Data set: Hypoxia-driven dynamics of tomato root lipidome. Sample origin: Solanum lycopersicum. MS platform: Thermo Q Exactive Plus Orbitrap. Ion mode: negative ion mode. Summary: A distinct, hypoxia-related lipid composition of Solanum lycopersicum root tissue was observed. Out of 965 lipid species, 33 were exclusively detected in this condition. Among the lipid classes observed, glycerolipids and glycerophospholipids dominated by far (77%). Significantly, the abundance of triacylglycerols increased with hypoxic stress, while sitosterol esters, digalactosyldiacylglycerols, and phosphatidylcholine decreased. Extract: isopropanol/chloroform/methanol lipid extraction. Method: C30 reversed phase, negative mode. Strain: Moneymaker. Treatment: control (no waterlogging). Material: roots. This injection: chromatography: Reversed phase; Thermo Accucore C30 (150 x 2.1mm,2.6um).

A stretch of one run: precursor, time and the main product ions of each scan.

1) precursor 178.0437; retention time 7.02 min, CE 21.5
178.044 , 100; 162.025 , 57; 161.888 , 2; 150.953 , 2; 146.047 , 6; 134.987 , 5; 134.874 , 6; 101.932 , 2; 84.989 , 2; 70.878 , 2

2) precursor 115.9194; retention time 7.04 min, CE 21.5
115.919 , 100; 99.924 , 11; 70.402 , 2

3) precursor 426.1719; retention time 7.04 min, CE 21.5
381.174 , 100; 262.952 , 3; 144.922 , 43; 116.927 , 4; 115.919 , 36; 100.932 , 16; 99.924 , 56; 70.880 , 4

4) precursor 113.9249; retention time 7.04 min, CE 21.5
113.925 , 100; 97.930 , 12; 69.998 , 18; 68.994 , 22

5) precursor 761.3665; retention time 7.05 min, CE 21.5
158.974 , 100; 115.919 , 48; 100.932 , 19

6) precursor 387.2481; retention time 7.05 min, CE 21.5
387.248 , 100; 359.253 , 20; 325.267 , 2; 205.196 , 3; 165.040 , 2; 163.033 , 32; 152.840 , 3; 147.056 , 6; 69.008 , 45; 69.004 , 13

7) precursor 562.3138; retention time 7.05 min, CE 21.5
313.989 , 2; 313.138 , 2; 164.036 , 28; 163.033 , 100; 159.975 , 4; 158.974 , 10; 115.919 , 4; 100.932 , 3; 100.868 , 2

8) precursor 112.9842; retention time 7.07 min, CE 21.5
112.984 , 10; 68.994 , 100

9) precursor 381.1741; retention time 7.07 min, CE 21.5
381.174 , 100; 369.173 , 1; 339.075 , 1; 337.185 , 2; 163.033 , 1; 116.927 , 8; 115.919 , 1; 100.933 , 1; 99.924 , 1; 71.052 , 1

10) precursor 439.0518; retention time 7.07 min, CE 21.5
325.059 , 100; 163.033 , 2; 162.025 , 3; 112.984 , 78; 68.994 , 7

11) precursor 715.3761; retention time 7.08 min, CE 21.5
669.394 , 2; 112.984 , 100; 68.994 , 12

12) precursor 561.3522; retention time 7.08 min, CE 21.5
561.350 , 6; 163.033 , 100; 158.974 , 15; 115.919 , 7; 100.932 , 2

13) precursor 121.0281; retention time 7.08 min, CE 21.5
121.028 , 100; 94.029 , 4

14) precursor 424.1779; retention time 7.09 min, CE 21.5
379.180 , 100; 261.950 , 39; 227.206 , 8; 200.146 , 7; 176.940 , 9; 142.928 , 40; 113.925 , 20; 98.938 , 21; 97.930 , 46

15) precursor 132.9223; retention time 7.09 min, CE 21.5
132.922 , 19; 116.920 , 4; 115.919 , 100; 100.932 , 10

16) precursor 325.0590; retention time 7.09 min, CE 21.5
325.059 , 100; 293.088 , 1; 163.032 , 15; 162.025 , 30; 161.017 , 1

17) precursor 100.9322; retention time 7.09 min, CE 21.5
100.966 , 1; 100.932 , 100; 100.925 , 16; 99.924 , 22

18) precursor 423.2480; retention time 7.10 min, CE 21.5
423.248 , 100; 259.954 , 1; 163.033 , 1; 51.959 , 1

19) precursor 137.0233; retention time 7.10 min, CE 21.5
137.023 , 69; 98.078 , 5; 93.033 , 100; 77.924 , 5

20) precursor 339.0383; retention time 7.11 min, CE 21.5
339.038 , 100; 321.208 , 4; 248.826 , 13; 189.046 , 2; 177.012 , 14; 176.004 , 28; 163.112 , 7; 163.032 , 4; 70.988 , 4; 70.984 , 8

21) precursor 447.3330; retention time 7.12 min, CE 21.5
334.899 , 57; 283.265 , 66; 112.984 , 100; 93.100 , 49; 86.109 , 50; 75.964 , 51

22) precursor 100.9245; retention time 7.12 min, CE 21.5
100.925 , 100; 70.950 , 8

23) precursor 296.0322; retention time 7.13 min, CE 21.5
296.032 , 100; 80.016 , 1; 71.883 , 1

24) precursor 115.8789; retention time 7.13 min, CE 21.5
115.879 , 6; 99.924 , 100; 69.990 , 20

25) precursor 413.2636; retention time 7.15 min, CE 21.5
413.263 , 100; 385.269 , 21; 351.281 , 2; 344.338 , 1; 194.014 , 3; 163.032 , 39; 162.025 , 3; 147.055 , 4; 69.079 , 12; 69.074 , 2

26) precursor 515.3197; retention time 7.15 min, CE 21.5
112.984 , 100; 68.994 , 10

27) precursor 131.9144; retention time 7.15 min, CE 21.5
115.919 , 100; 100.932 , 6; 99.924 , 7

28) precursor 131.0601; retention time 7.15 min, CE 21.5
131.060 , 100; 113.925 , 78; 99.924 , 20; 98.938 , 4; 87.044 , 10; 85.064 , 3

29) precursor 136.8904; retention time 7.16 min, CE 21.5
136.890 , 100; 111.943 , 2; 96.099 , 2; 93.033 , 34; 70.098 , 2; 50.069 , 2

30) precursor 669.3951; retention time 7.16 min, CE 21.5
669.394 , 100; 641.390 , 4; 407.163 , 15; 389.154 , 20; 361.159 , 4; 333.127 , 10; 287.123 , 17; 279.233 , 5; 163.032 , 28; 147.055 , 3

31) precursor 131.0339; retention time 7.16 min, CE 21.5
131.034 , 6; 124.991 , 3; 113.925 , 100; 99.924 , 26; 98.938 , 7; 87.044 , 11; 85.065 , 5

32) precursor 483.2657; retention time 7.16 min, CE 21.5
483.265 , 8; 464.014 , 3; 376.234 , 4; 351.197 , 70; 246.307 , 3; 182.217 , 3; 158.974 , 4; 156.980 , 6; 131.060 , 100; 113.925 , 5

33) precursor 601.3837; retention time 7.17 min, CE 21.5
601.383 , 2; 163.032 , 100

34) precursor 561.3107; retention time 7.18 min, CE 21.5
165.028 , 3; 163.032 , 100; 158.974 , 28; 115.919 , 14; 100.932 , 4

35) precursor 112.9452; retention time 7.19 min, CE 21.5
68.994 , 100

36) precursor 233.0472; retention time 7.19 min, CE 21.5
233.047 , 100; 188.944 , 4; 163.033 , 3; 154.092 , 3; 110.044 , 3; 83.048 , 7

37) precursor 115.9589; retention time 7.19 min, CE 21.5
99.924 , 100

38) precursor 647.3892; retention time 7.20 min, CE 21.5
611.533 , 3; 601.386 , 8; 573.352 , 3; 391.759 , 3; 325.945 , 3; 270.054 , 3; 190.857 , 3; 163.033 , 100; 158.975 , 6; 142.102 , 3

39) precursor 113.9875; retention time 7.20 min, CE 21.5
113.987 , 17; 97.930 , 56; 69.998 , 77; 68.994 , 100

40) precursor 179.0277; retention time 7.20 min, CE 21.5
179.028 , 100; 163.028 , 5; 162.025 , 6; 150.953 , 3; 146.048 , 12; 145.040 , 3; 134.987 , 7; 134.874 , 7; 131.061 , 2; 84.989 , 3

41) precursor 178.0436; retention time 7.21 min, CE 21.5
178.043 , 100; 162.888 , 4; 162.025 , 59; 161.889 , 3; 146.047 , 9; 145.040 , 3; 134.986 , 4; 134.874 , 7; 70.900 , 6; 70.896 , 6

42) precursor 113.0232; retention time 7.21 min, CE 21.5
69.776 , 2; 68.994 , 100

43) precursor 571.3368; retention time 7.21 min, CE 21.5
233.112 , 100; 163.033 , 2

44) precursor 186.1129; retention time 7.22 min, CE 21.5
186.113 , 100; 158.892 , 17; 142.897 , 11; 128.154 , 4; 125.096 , 70; 99.925 , 4; 72.035 , 5

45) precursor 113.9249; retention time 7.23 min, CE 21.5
113.925 , 100; 111.108 , 1; 97.930 , 11; 69.998 , 19; 68.994 , 20

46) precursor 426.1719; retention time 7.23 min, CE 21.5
407.185 , 2; 381.174 , 100; 262.953 , 12; 261.951 , 6; 144.922 , 43; 127.055 , 2; 116.927 , 4; 115.919 , 31; 100.932 , 15; 99.924 , 54

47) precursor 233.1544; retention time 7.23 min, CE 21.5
233.154 , 100; 218.977 , 2; 205.044 , 1; 188.941 , 1; 163.032 , 1; 96.937 , 1; 83.049 , 1

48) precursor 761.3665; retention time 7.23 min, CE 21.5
163.032 , 2; 158.974 , 100; 115.919 , 45; 112.984 , 2; 100.932 , 21

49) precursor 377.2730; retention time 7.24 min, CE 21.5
377.273 , 100; 275.810 , 2; 261.327 , 2; 238.125 , 2; 228.180 , 2; 222.270 , 2

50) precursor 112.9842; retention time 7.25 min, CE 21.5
112.984 , 9; 68.994 , 100

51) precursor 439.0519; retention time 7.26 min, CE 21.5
325.059 , 100; 163.033 , 3; 162.025 , 3; 112.984 , 76; 68.994 , 8

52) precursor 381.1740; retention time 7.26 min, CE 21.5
381.174 , 100; 369.175 , 1; 339.074 , 4; 337.183 , 2; 266.218 , 1; 163.032 , 2; 135.172 , 1; 116.927 , 7; 115.920 , 1; 99.925 , 1

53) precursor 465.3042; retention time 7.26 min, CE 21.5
465.304 , 100; 376.463 , 1; 227.239 , 1; 219.142 , 1; 163.033 , 4; 96.958 , 1; 68.963 , 1

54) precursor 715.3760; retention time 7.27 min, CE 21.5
669.392 , 3; 519.479 , 3; 424.316 , 3; 209.074 , 3; 163.033 , 6; 112.984 , 100; 110.921 , 2; 71.022 , 6; 71.018 , 9; 68.994 , 11

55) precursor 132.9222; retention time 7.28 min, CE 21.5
132.922 , 20; 116.919 , 5; 115.919 , 100; 100.932 , 10

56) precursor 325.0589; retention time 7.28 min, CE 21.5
325.059 , 100; 163.033 , 16; 162.025 , 30; 161.017 , 1

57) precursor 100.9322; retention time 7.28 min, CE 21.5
100.932 , 100; 100.925 , 19; 100.897 , 1; 99.924 , 25

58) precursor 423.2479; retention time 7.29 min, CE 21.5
423.248 , 100; 387.990 , 2; 230.039 , 1; 163.032 , 3; 109.038 , 1; 77.008 , 1

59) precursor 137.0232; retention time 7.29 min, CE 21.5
137.023 , 91; 109.047 , 6; 108.020 , 6; 93.033 , 100

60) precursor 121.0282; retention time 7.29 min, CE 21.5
121.028 , 100; 83.992 , 2
